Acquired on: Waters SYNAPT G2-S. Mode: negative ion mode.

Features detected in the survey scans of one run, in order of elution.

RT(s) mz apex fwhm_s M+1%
363 374.905 2.8e2 20 -
364 257.082 2.3e3 6 20
364 343.025 2.2e3 5 13
364 359.021 1.3e3 6 24
364 427.008 9.2e2 6 -
364 283.264 8.0e2 31 -
364 494.995 6.9e2 6 -
364 389.031 5.9e2 11 -
364 241.088 4.2e2 9 -
364 370.984 4.0e2 6 -
364 135.045 3.1e2 8 -
365 439.101 2.1e3 6 29
365 349.002 1.8e3 8 16
365 928.354 9.0e2 6 -
365 974.364 8.9e2 5 -
365 996.343 8.6e2 5 -
365 418.691 7.2e2 5 -
365 507.087 4.7e2 7 -
365 575.074 4.3e2 6 -
365 1042.355 3.4e2 6 -
366 676.337 2.0e3 4 40
366 269.045 8.6e2 7 -
366 397.096 8.2e2 6 -
366 423.074 6.2e2 8 -
366 744.325 4.3e2 9 -
366 284.267 2.9e2 20 -
367 808.378 1.5e3 6 39
367 367.049 1.4e3 6 11
367 373.036 4.4e2 12 -
367 502.902 3.2e2 15 -
368 656.882 3.8e2 23 -
368 292.891 2.8e2 16 -
370 440.254 4.3e2 5 -
370 240.910 3.9e2 30 -
370 822.396 3.5e2 6 -
371 498.253 1.7e3 6 -
371 734.242 7.3e2 4 -
371 577.303 4.9e2 16 -
371 330.915 3.6e2 24 -
372 666.253 1.0e3 4 -
372 393.065 7.0e2 6 -
372 292.927 4.8e2 13 -
372 874.427 3.9e2 7 -
372 870.217 3.3e2 5 -
372 102.971 3.1e2 12 -
373 296.617 3.7e2 18 -
374 381.107 2.7e3 4 -
374 403.089 1.7e3 4 -
374 315.134 1.1e3 7 -
374 482.200 7.1e2 10 -
374 525.272 7.0e2 5 -
374 343.141 5.6e2 5 -
375 385.187 2.5e3 6 -
375 453.173 1.2e3 6 -
375 414.213 5.9e2 9 -
375 172.958 5.9e2 12 -
375 232.924 5.7e2 30 -
375 596.254 3.9e2 10 -
375 222.961 2.9e2 14 -
375 521.162 2.9e2 8 -
376 646.324 2.5e3 6 30
376 714.312 4.5e2 6 -
376 546.280 3.6e2 7 -
376 308.099 3.3e2 13 -
377 276.060 1.5e3 4 -
377 344.047 6.5e2 4 -
377 412.035 5.5e2 4 -
377 584.265 3.9e2 4 -
378 528.263 1.7e3 8 39
378 277.067 1.5e3 6 -
378 345.054 1.0e3 4 -
378 377.070 9.8e2 6 -
378 125.098 9.8e2 5 -
378 612.279 8.1e2 6 -
378 413.042 7.1e2 4 -
378 532.272 6.2e2 6 -
378 271.050 5.4e2 5 -
378 531.260 5.2e2 9 -
378 353.034 5.1e2 9 -
378 366.099 3.9e2 4 -
378 218.982 3.8e2 21 -
378 349.084 3.4e2 4 -
379 354.138 5.8e2 6 -
379 500.277 3.3e2 6 -
379 718.344 2.9e2 4 -
380 436.223 6.6e2 6 -
380 383.044 4.7e2 9 -
383 626.297 2.8e3 10 -
383 780.215 2.3e3 7 33
383 599.260 1.7e3 11 34
383 514.246 1.6e3 8 -
383 636.191 1.0e3 7 -
383 634.238 5.0e2 8 -
383 604.253 4.3e2 9 -
383 750.182 4.0e2 9 -
383 449.204 4.0e2 3 -
383 683.201 3.5e2 8 -
383 1058.178 3.2e2 4 -
383 273.077 2.9e2 8 -
384 515.444 1.7e3 8 -
